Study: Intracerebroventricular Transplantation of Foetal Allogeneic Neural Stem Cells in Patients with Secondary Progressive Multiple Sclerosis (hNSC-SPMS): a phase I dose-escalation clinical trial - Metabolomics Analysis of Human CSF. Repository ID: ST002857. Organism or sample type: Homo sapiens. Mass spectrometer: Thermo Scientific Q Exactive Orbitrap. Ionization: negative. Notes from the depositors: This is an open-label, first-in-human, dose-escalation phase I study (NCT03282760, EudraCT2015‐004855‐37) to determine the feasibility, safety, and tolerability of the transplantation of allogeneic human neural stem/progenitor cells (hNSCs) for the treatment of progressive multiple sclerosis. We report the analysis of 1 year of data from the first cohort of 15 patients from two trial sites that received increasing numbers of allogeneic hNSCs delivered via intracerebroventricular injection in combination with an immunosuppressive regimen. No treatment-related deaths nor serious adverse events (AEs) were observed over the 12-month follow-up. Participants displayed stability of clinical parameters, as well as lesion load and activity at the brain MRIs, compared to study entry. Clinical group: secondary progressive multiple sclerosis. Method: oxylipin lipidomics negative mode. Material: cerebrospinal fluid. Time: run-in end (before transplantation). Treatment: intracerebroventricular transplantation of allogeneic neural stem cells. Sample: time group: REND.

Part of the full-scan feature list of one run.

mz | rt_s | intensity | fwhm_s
272.9292 | 38 | 3.2e5 | 3
206.9079 | 38 | 3.1e5 | 4
660.6621 | 38 | 3.0e5 | 2
120.9535 | 38 | 2.8e5 | 4
236.8562 | 38 | 2.5e5 | 4
654.6721 | 38 | 2.4e5 | 2
294.8148 | 38 | 2.4e5 | 3
282.9581 | 38 | 2.2e5 | 2
594.6719 | 38 | 2.2e5 | 2
213.0489 | 38 | 2.2e5 | 2
342.9135 | 38 | 2.1e5 | 2
764.5549 | 38 | 2.1e5 | 2
292.8529 | 38 | 2.1e5 | 2
400.8721 | 38 | 1.9e5 | 1
652.6298 | 38 | 1.8e5 | 2
398.8750 | 38 | 1.7e5 | 2
214.9700 | 38 | 1.7e5 | 2
682.6319 | 38 | 1.6e5 | 2
538.6629 | 38 | 1.5e5 | 3
710.5873 | 38 | 1.5e5 | 1
326.8199 | 38 | 1.4e5 | 3
480.7041 | 38 | 1.4e5 | 2
458.8312 | 38 | 1.2e5 | 1
642.6011 | 38 | 3.0e5 | 4
704.5992 | 38 | 3.0e5 | 3
756.5224 | 38 | 2.6e5 | 3
408.7700 | 38 | 2.5e5 | 3
208.9049 | 38 | 2.5e5 | 4
644.6429 | 38 | 2.5e5 | 2
754.5260 | 38 | 2.4e5 | 5
388.8463 | 38 | 2.2e5 | 7
350.8114 | 38 | 2.1e5 | 2
622.6784 | 38 | 2.1e5 | 2
566.7164 | 38 | 2.1e5 | 7
594.6252 | 38 | 2.0e5 | 6
516.7896 | 38 | 2.0e5 | 2
270.9800 | 38 | 1.9e5 | 2
478.7071 | 38 | 1.8e5 | 3
392.8405 | 38 | 1.7e5 | 2
668.5848 | 38 | 1.7e5 | 2
693.5484 | 38 | 1.7e5 | 2
766.5511 | 38 | 1.7e5 | 2
586.6412 | 38 | 1.5e5 | 2
268.8613 | 38 | 1.4e5 | 2
536.6656 | 38 | 1.4e5 | 2
526.6839 | 39 | 3.3e5 | 3
634.6131 | 39 | 3.0e5 | 5
294.8037 | 39 | 2.9e5 | 6
596.6222 | 39 | 2.7e5 | 3
260.9636 | 39 | 2.6e5 | 5
700.5592 | 39 | 2.4e5 | 7
322.8256 | 39 | 2.4e5 | 3
604.6145 | 39 | 2.3e5 | 2
117.0180 | 39 | 2.2e5 | 6
468.7255 | 39 | 2.1e5 | 4
164.9085 | 39 | 1.9e5 | 4
624.6754 | 39 | 1.8e5 | 7
664.5707 | 39 | 1.7e5 | 2
564.7194 | 39 | 1.7e5 | 2
758.5192 | 39 | 1.3e5 | 2
633.5935 | 39 | 1.3e5 | 2
588.5915 | 39 | 3.0e5 | 5
657.5591 | 39 | 2.9e5 | 5
748.4909 | 39 | 2.8e5 | 4
687.5367 | 39 | 2.7e5 | 4
658.5564 | 39 | 2.4e5 | 6
659.5554 | 39 | 2.3e5 | 5
662.5738 | 39 | 2.2e5 | 2
600.5973 | 39 | 2.1e5 | 3
400.7381 | 39 | 1.8e5 | 5
603.6159 | 39 | 1.8e5 | 2
601.5967 | 39 | 1.5e5 | 4
594.5852 | 39 | 3.1e5 | 5
634.5693 | 39 | 2.3e5 | 6
284.8210 | 39 | 1.4e5 | 4
642.5564 | 39 | 1.3e5 | 4
378.8935 | 40 | 3.3e5 | 7
655.5392 | 40 | 3.1e5 | 4
596.5823 | 40 | 3.0e5 | 4
624.5845 | 40 | 2.8e5 | 5
612.7251 | 40 | 2.8e5 | 7
692.5276 | 40 | 2.7e5 | 5
260.9793 | 40 | 2.6e5 | 7
518.6526 | 40 | 2.5e5 | 6
244.8695 | 40 | 2.0e5 | 3
711.5021 | 40 | 2.0e5 | 2
739.4846 | 40 | 1.8e5 | 4
556.7632 | 40 | 1.7e5 | 5
712.5004 | 40 | 1.6e5 | 2
410.7211 | 40 | 1.5e5 | 4
318.9377 | 40 | 3.1e5 | 7
622.5660 | 40 | 3.1e5 | 5
112.9218 | 40 | 2.7e5 | 4
254.8984 | 40 | 2.5e5 | 6
530.6315 | 40 | 2.4e5 | 5
771.4593 | 40 | 2.2e5 | 4
292.8068 | 40 | 2.0e5 | 6
472.6732 | 40 | 1.9e5 | 5
262.9762 | 40 | 1.3e5 | 7
584.5963 | 40 | 3.2e5 | 6
252.9013 | 40 | 2.8e5 | 5
638.5181 | 40 | 2.6e5 | 4
658.5119 | 40 | 2.5e5 | 4
646.1316 | 40 | 2.2e5 | 8
492.8136 | 40 | 2.2e5 | 6
682.5230 | 40 | 2.0e5 | 3
769.4620 | 40 | 1.8e5 | 3
398.6948 | 40 | 1.6e5 | 3
466.6820 | 40 | 1.5e5 | 4
672.6809 | 40 | 1.5e5 | 6
629.5776 | 41 | 3.0e5 | 5
632.5291 | 41 | 2.8e5 | 4
595.5836 | 41 | 2.7e5 | 5
651.5466 | 41 | 2.5e5 | 4
686.4925 | 41 | 2.3e5 | 3
587.5737 | 41 | 2.3e5 | 4
316.7911 | 41 | 2.2e5 | 5
423.0740 | 41 | 2.0e5 | 6
340.7367 | 41 | 1.9e5 | 4
110.8976 | 41 | 1.7e5 | 3
108.9006 | 41 | 1.6e5 | 3
742.5033 | 41 | 1.6e5 | 3
260.7871 | 41 | 1.5e5 | 3
682.5452 | 41 | 1.2e5 | 3
269.2617 | 41 | 3.2e5 | 4
522.6009 | 41 | 3.1e5 | 4
215.3619 | 41 | 3.1e5 | 4
288.7693 | 41 | 3.0e5 | 5
692.4822 | 41 | 2.9e5 | 4
628.5366 | 41 | 2.7e5 | 5
554.7664 | 41 | 2.7e5 | 7
456.6545 | 41 | 2.7e5 | 4
304.7652 | 41 | 2.7e5 | 4
320.9347 | 41 | 2.6e5 | 7
672.5147 | 41 | 2.6e5 | 5
306.7624 | 41 | 2.4e5 | 4
770.4607 | 41 | 2.3e5 | 3
655.5163 | 41 | 2.3e5 | 3
510.6229 | 41 | 2.3e5 | 4
629.5328 | 41 | 2.2e5 | 3
514.6136 | 41 | 2.2e5 | 5
201.0341 | 41 | 2.1e5 | 7
670.6850 | 41 | 2.0e5 | 8
630.5332 | 41 | 2.0e5 | 4
267.2598 | 41 | 2.0e5 | 2
645.5329 | 41 | 2.0e5 | 4
271.2641 | 41 | 1.9e5 | 2
624.7370 | 41 | 1.9e5 | 3
312.7970 | 41 | 1.8e5 | 5
597.5810 | 41 | 1.7e5 | 4
648.1287 | 41 | 1.5e5 | 4
380.8905 | 41 | 1.5e5 | 7
194.9848 | 41 | 1.3e5 | 5
148.8626 | 41 | 1.1e5 | 2
696.4765 | 41 | 3.3e5 | 4
496.8077 | 41 | 3.1e5 | 7
254.8381 | 41 | 3.1e5 | 6
683.5207 | 41 | 3.0e5 | 4
681.5249 | 41 | 2.8e5 | 3
194.9724 | 41 | 2.7e5 | 5
248.8034 | 41 | 2.5e5 | 4
464.6420 | 41 | 2.4e5 | 4
768.4364 | 41 | 2.1e5 | 6
672.6045 | 41 | 2.0e5 | 7
709.4810 | 41 | 1.9e5 | 6
392.7065 | 41 | 1.8e5 | 3
614.7224 | 41 | 1.7e5 | 7
242.8723 | 41 | 1.7e5 | 3
268.3448 | 41 | 1.6e5 | 3
214.7058 | 41 | 1.6e5 | 1
185.9807 | 41 | 1.6e5 | 3
598.5566 | 41 | 1.6e5 | 3
644.5535 | 41 | 1.6e5 | 3
654.5176 | 41 | 1.6e5 | 3
276.7892 | 41 | 1.5e5 | 3
565.6053 | 41 | 1.4e5 | 2
632.5499 | 41 | 1.3e5 | 2
524.6413 | 41 | 1.2e5 | 3
593.5648 | 42 | 3.3e5 | 4
434.8549 | 42 | 3.2e5 | 5
256.8353 | 42 | 3.2e5 | 6
657.5137 | 42 | 3.0e5 | 3
554.6905 | 42 | 3.0e5 | 5
706.4846 | 42 | 2.9e5 | 4
438.8492 | 42 | 2.9e5 | 8
627.5361 | 42 | 2.8e5 | 4
741.4812 | 42 | 2.7e5 | 5
582.5566 | 42 | 2.7e5 | 4
314.7942 | 42 | 2.7e5 | 6
593.5864 | 42 | 2.6e5 | 4
376.8963 | 42 | 2.6e5 | 8
144.9537 | 42 | 2.5e5 | 4
404.6864 | 42 | 2.5e5 | 5
742.4513 | 42 | 2.4e5 | 4
690.4857 | 42 | 2.2e5 | 3
258.8325 | 42 | 2.2e5 | 5
224.9543 | 42 | 2.1e5 | 4
656.5147 | 42 | 2.0e5 | 5
599.5994 | 42 | 2.0e5 | 4
599.5550 | 42 | 1.8e5 | 4
244.8092 | 42 | 1.8e5 | 4
226.8158 | 42 | 1.6e5 | 3
302.7678 | 42 | 1.5e5 | 2
698.4745 | 42 | 1.4e5 | 3
762.4482 | 42 | 1.2e5 | 2
246.8062 | 42 | 3.1e5 | 6
186.9407 | 42 | 2.9e5 | 4
237.0019 | 42 | 2.6e5 | 4
647.1288 | 42 | 2.6e5 | 7
320.8403 | 42 | 2.6e5 | 3
705.4887 | 42 | 2.3e5 | 6
501.0868 | 42 | 2.2e5 | 8
494.7349 | 42 | 2.0e5 | 5
253.9814 | 42 | 1.6e5 | 2
597.5574 | 42 | 1.5e5 | 6
596.5588 | 42 | 1.5e5 | 3
592.5871 | 42 | 1.5e5 | 4
219.0449 | 42 | 1.2e5 | 6
552.6937 | 42 | 1.2e5 | 3
390.8437 | 42 | 3.2e5 | 7
614.6466 | 42 | 3.1e5 | 6
145.0132 | 42 | 3.0e5 | 6
763.4469 | 42 | 2.5e5 | 4
156.8945 | 42 | 2.3e5 | 8
219.0335 | 42 | 2.1e5 | 7
623.5419 | 42 | 2.0e5 | 4
185.9932 | 42 | 2.0e5 | 3
228.9931 | 42 | 1.9e5 | 7
436.7760 | 42 | 1.8e5 | 5
730.5627 | 42 | 1.6e5 | 7
791.4658 | 42 | 1.5e5 | 5
392.8409 | 42 | 1.4e5 | 2
142.9975 | 43 | 3.3e5 | 3
708.4819 | 43 | 3.2e5 | 4
612.6497 | 43 | 3.1e5 | 4
159.0289 | 43 | 2.2e5 | 4
674.6000 | 43 | 1.7e5 | 6
318.8435 | 43 | 1.6e5 | 3
728.6444 | 43 | 1.5e5 | 8
367.1051 | 43 | 1.5e5 | 2
187.0372 | 43 | 1.4e5 | 6
395.0961 | 43 | 1.2e5 | 5
173.0083 | 43 | 3.1e5 | 4
564.7196 | 43 | 1.8e5 | 4
283.1036 | 43 | 1.7e5 | 2
162.9947 | 43 | 1.7e5 | 4
732.5585 | 43 | 1.6e5 | 6
468.7253 | 43 | 1.3e5 | 2
708.5920 | 43 | 1.3e5 | 3
229.0690 | 43 | 2.3e5 | 2
534.7160 | 43 | 2.1e5 | 3
150.0662 | 43 | 2.1e5 | 6
592.6747 | 43 | 2.0e5 | 3
508.7575 | 43 | 1.9e5 | 7
650.6335 | 43 | 1.9e5 | 2
149.0444 | 43 | 1.7e5 | 4
334.8824 | 43 | 1.4e5 | 2
132.0555 | 43 | 1.3e5 | 3
516.7897 | 43 | 1.2e5 | 1
476.7575 | 43 | 1.2e5 | 2
297.1192 | 44 | 3.1e5 | 2
209.0662 | 44 | 3.0e5 | 5
356.8461 | 44 | 2.8e5 | 2
354.8491 | 44 | 2.7e5 | 3
131.0336 | 44 | 2.6e5 | 5
177.0105 | 44 | 2.6e5 | 2
120.0554 | 44 | 2.2e5 | 4
540.7512 | 44 | 2.1e5 | 2
598.7097 | 44 | 2.0e5 | 2
238.9314 | 44 | 1.8e5 | 2
706.5962 | 44 | 1.7e5 | 2
185.0423 | 44 | 1.7e5 | 2
482.7923 | 44 | 1.6e5 | 2
292.8181 | 44 | 1.5e5 | 8
416.8019 | 44 | 1.5e5 | 2
176.8999 | 44 | 1.3e5 | 5
538.7537 | 44 | 1.1e5 | 1
608.7335 | 44 | 9.7e4 | 2
350.7766 | 44 | 9.1e4 | 6
275.0540 | 44 | 2.3e5 | 8
199.0186 | 44 | 1.6e5 | 5
130.9430 | 44 | 1.0e5 | 3
100.9322 | 44 | 9.9e4 | 4
164.9264 | 44 | 9.4e4 | 1
352.7736 | 44 | 1.1e5 | 7
125.0344 | 44 | 7.8e4 | 4
207.0505 | 45 | 1.8e5 | 8
248.8034 | 45 | 1.2e5 | 5
115.9194 | 45 | 1.1e5 | 6
244.8092 | 45 | 9.4e4 | 5
154.0612 | 45 | 2.1e5 | 12
655.5170 | 45 | 1.3e5 | 2
629.5333 | 45 | 1.2e5 | 2
686.4936 | 45 | 1.1e5 | 2
752.4382 | 45 | 1.1e5 | 3
598.5564 | 45 | 9.1e4 | 2
638.5181 | 45 | 8.3e4 | 4
744.4516 | 45 | 8.0e4 | 3
242.9787 | 45 | 6.0e4 | 3
789.4681 | 45 | 1.5e5 | 5
166.8342 | 45 | 1.5e5 | 2
787.4709 | 45 | 1.2e5 | 3
215.3612 | 45 | 1.1e5 | 2
624.7367 | 45 | 1.1e5 | 4
185.9807 | 45 | 9.3e4 | 2
473.6534 | 45 | 7.6e4 | 2
170.8324 | 46 | 3.3e5 | 3
172.8290 | 46 | 1.9e5 | 3
168.8353 | 46 | 1.9e5 | 3
146.0641 | 46 | 1.4e5 | 5
564.7816 | 46 | 1.2e5 | 3
214.7024 | 46 | 1.2e5 | 2
180.0658 | 46 | 7.6e4 | 5
174.8282 | 46 | 6.5e4 | 3
721.1477 | 46 | 4.7e4 | 5
238.8915 | 46 | 4.3e4 | 2
255.8221 | 46 | 2.9e5 | 1
255.8399 | 46 | 2.6e5 | 1
253.8428 | 46 | 2.5e5 | 1
272.9915 | 46 | 2.3e5 | 8
219.8450 | 46 | 1.3e5 | 2
259.8162 | 46 | 1.2e5 | 1
267.9444 | 46 | 1.2e5 | 1
343.8917 | 46 | 9.5e4 | 2
257.8368 | 46 | 7.6e4 | 2
221.8420 | 46 | 7.4e4 | 2
688.4895 | 46 | 5.2e4 | 2
470.6877 | 46 | 5.1e4 | 4
239.1148 | 46 | 4.6e4 | 4
566.7784 | 46 | 1.3e5 | 3
217.8655 | 46 | 1.2e5 | 1
241.0119 | 46 | 8.6e4 | 5
750.4418 | 46 | 7.0e4 | 3
302.7681 | 46 | 6.8e4 | 4
212.0203 | 46 | 6.1e4 | 3
178.8580 | 46 | 6.0e4 | 5
159.8442 | 46 | 5.4e4 | 4
644.5655 | 46 | 3.6e4 | 1
250.9543 | 47 | 1.2e5 | 5
168.8313 | 47 | 1.0e5 | 5
554.5736 | 47 | 8.1e4 | 4
105.0180 | 47 | 7.9e4 | 5
506.8226 | 47 | 6.6e4 | 2
330.9501 | 47 | 4.6e4 | 2
616.5273 | 47 | 4.1e4 | 2
135.8936 | 47 | 2.8e5 | 3
167.8333 | 47 | 2.6e5 | 7
198.0978 | 47 | 2.5e5 | 4
154.8677 | 47 | 2.1e5 | 2
196.0965 | 47 | 2.0e5 | 4
166.8347 | 47 | 2.0e5 | 2
260.7870 | 47 | 1.9e5 | 5
195.0505 | 47 | 1.5e5 | 8
200.0993 | 47 | 1.2e5 | 4
322.7398 | 47 | 9.7e4 | 4
232.9881 | 47 | 8.5e4 | 5
151.8731 | 47 | 8.1e4 | 3
398.6951 | 47 | 8.1e4 | 4
266.7785 | 47 | 6.8e4 | 2
583.6674 | 47 | 6.4e4 | 4
118.9256 | 47 | 6.1e4 | 4
224.9792 | 47 | 5.9e4 | 4
494.6184 | 47 | 5.9e4 | 3
526.7739 | 47 | 5.8e4 | 4
440.6539 | 47 | 4.6e4 | 4
252.9515 | 47 | 4.4e4 | 3
453.7841 | 47 | 4.1e4 | 5
157.8618 | 47 | 2.1e5 | 3
148.8628 | 47 | 1.9e5 | 5
308.0988 | 47 | 1.8e5 | 5
197.5194 | 47 | 1.6e5 | 2
156.8648 | 47 | 1.4e5 | 2
320.7427 | 47 | 1.2e5 | 5
132.8990 | 47 | 1.0e5 | 4
556.5714 | 47 | 9.7e4 | 3
585.6638 | 47 | 8.3e4 | 3
318.7456 | 47 | 7.6e4 | 4
465.7528 | 47 | 7.4e4 | 3
114.9328 | 47 | 7.0e4 | 5
498.6126 | 47 | 6.2e4 | 3
614.5300 | 47 | 6.0e4 | 4
146.0448 | 47 | 5.6e4 | 5
380.6984 | 47 | 5.2e4 | 5
581.6704 | 47 | 5.2e4 | 2
584.7325 | 47 | 4.9e4 | 3
364.7207 | 47 | 4.6e4 | 3
482.6358 | 47 | 4.1e4 | 2
139.0501 | 47 | 3.5e4 | 3
187.0969 | 47 | 3.4e4 | 3
262.7841 | 48 | 2.9e5 | 5
264.7811 | 48 | 1.7e5 | 6
137.8907 | 48 | 8.5e4 | 3
612.5331 | 48 | 8.2e4 | 4
438.6569 | 48 | 7.5e4 | 4
496.6155 | 48 | 7.2e4 | 4
170.8467 | 48 | 6.8e4 | 4
191.0554 | 48 | 6.8e4 | 4
378.7011 | 48 | 6.7e4 | 4
294.8244 | 48 | 6.4e4 | 4
436.6597 | 48 | 6.3e4 | 5
